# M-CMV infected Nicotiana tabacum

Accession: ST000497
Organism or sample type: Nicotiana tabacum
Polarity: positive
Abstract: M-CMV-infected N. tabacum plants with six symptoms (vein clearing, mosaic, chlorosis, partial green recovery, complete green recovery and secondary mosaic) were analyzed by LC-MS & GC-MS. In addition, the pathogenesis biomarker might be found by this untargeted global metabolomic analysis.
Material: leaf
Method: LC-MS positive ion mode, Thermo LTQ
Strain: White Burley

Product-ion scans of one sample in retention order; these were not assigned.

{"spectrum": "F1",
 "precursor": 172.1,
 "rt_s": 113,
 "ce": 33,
 "data": [[126.1, 9999], [125.1, 4121], [127.0, 3689], [124.1, 612], [155.0, 433], [154.0, 319]]}

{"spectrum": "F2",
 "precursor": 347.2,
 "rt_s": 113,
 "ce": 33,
 "data": [[174.1, 9999], [173.1, 6786], [175.1, 570], [128.0, 501], [172.2, 476], [127.0, 345]]}

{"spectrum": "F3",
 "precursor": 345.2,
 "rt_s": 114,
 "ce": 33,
 "data": [[172.0, 9999], [173.1, 9721], [174.1, 8241], [171.0, 5102], [126.0, 535], [127.1, 488], [182.1, 365], [128.1, 360], [125.0, 258]]}

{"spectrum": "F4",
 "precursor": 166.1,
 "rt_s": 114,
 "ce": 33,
 "data": [[120.0, 9999], [148.9, 424]]}

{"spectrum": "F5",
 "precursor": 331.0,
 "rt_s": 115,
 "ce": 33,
 "data": [[165.9, 9999], [120.0, 895]]}

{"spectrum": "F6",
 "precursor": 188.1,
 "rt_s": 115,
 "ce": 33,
 "data": [[170.9, 9999], [169.9, 6606], [154.9, 3894], [169.0, 3696], [155.9, 2258], [88.0, 785], [159.1, 627], [152.1, 616], [143.0, 543], [153.1, 541]]}

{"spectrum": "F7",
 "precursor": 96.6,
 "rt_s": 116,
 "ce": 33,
 "data": [[97.0, 9999], [95.8, 6230]]}

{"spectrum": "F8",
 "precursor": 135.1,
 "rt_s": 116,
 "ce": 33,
 "data": [[88.9, 9999], [135.1, 2113], [107.0, 331], [88.2, 274]]}

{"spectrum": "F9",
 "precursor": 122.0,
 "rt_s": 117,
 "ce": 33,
 "data": [[105.0, 9999], [122.0, 3134]]}

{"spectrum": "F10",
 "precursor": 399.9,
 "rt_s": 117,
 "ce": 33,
 "data": [[122.0, 9999], [279.1, 2763], [149.0, 324], [204.9, 256]]}

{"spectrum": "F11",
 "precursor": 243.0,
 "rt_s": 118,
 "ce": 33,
 "data": [[121.9, 9999], [105.0, 457], [225.1, 200]]}

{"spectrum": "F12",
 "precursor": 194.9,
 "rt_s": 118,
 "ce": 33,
 "data": [[121.9, 9999], [162.9, 2802], [161.9, 2333], [177.2, 2314], [176.3, 757], [135.1, 698], [104.9, 576], [133.0, 413], [148.0, 362], [166.0, 340]]}
